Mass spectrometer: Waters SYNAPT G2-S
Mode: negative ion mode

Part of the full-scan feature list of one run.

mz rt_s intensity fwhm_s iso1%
431.222 273 3.8e2 56 -
285.134 278 1.7e3 25 -
351.217 278 1.2e3 17 -
277.165 278 5.4e2 28 -
523.216 278 4.9e2 56 -
157.013 278 4.2e2 28 -
209.118 278 2.9e2 21 -
111.009 278 2.8e2 96 -
395.096 282 1.5e3 20 -
425.180 282 1.3e3 20 -
245.081 282 3.1e2 37 -
231.123 287 1.6e3 15 -
197.081 287 1.4e3 20 -
137.061 287 1.3e3 12 -
259.181 287 1.1e3 56 -
313.038 287 7.8e2 23 -
475.113 290 1.6e3 25 -
513.152 290 4.8e2 24 -
405.115 290 3.7e2 28 -
497.095 294 1.3e3 36 -
617.102 294 1.2e3 12 -
307.027 294 8.8e2 12 -
457.167 294 6.9e2 37 -
269.175 294 3.4e2 28 -
179.057 294 1.8e2 28 -
393.239 298 5.1e2 28 -
254.926 298 2.9e2 56 -
409.149 298 2.3e2 28 -
137.097 302 8.6e2 36 -
242.943 302 7.4e2 56 -
378.917 302 4.5e2 53 -
389.169 302 4.3e2 28 -
327.053 302 1.8e2 36 -
225.112 306 1.0e3 32 -
263.004 306 1.0e3 25 -
287.094 306 7.1e2 16 -
384.934 306 3.4e2 68 -
371.157 306 2.5e2 32 -
149.061 310 1.2e3 12 -
617.105 310 8.9e2 13 -
475.119 310 3.9e2 32 -
333.090 310 3.9e2 20 -
304.913 310 3.0e2 45 -
297.900 310 2.2e2 40 -
150.916 310 2.1e2 20 -
413.218 315 1.7e3 20 -
331.116 315 1.2e3 12 -
475.200 315 9.8e2 23 -
321.181 315 9.1e2 36 -
239.092 315 7.9e2 25 -
146.961 315 7.3e2 65 -
403.160 315 6.6e2 28 -
272.098 315 6.0e2 15 -
481.203 315 3.6e2 40 -
329.872 315 2.7e2 25 -
167.918 315 2.4e2 32 -
703.144 318 1.3e3 12 -
396.111 318 1.0e3 15 -
195.913 318 7.6e2 93 -
166.088 318 4.4e2 20 -
254.917 318 3.6e2 45 -
339.865 318 3.0e2 65 -
397.859 318 3.0e2 68 -
371.901 318 2.4e2 36 -
467.154 318 2.0e2 35 -
487.125 318 1.6e2 28 -
443.191 322 1.5e3 20 -
447.223 322 1.5e3 15 -
130.966 322 1.2e3 150 -
101.941 322 1.0e3 88 -
339.017 322 8.5e2 20 -
151.923 322 7.9e2 96 -
289.885 322 5.9e2 101 -
452.922 322 3.8e2 40 -
481.243 326 1.3e3 28 -
248.960 326 1.1e3 80 -
316.948 326 7.7e2 73 -
243.879 326 6.3e2 105 -
102.957 326 2.5e2 28 -
164.927 326 2.2e2 40 -
239.903 330 1.6e3 85 -
235.926 330 1.5e3 76 -
451.157 330 1.2e3 20 -
180.973 330 1.0e3 48 -
445.111 330 7.1e2 33 -
205.088 330 4.7e2 16 -
207.931 330 4.2e2 36 -
357.153 330 3.5e2 20 -
197.118 330 3.2e2 32 -
203.129 335 1.0e3 28 -
320.154 335 8.9e2 16 -
289.066 335 7.3e2 48 -
209.095 335 5.7e2 20 -
429.136 335 4.3e2 41 -
261.077 338 1.2e3 28 -
191.020 338 1.9e2 45 -
423.126 343 1.6e3 15 -
265.106 343 1.4e3 45 -
471.184 343 7.6e2 16 -
353.032 343 6.1e2 23 -
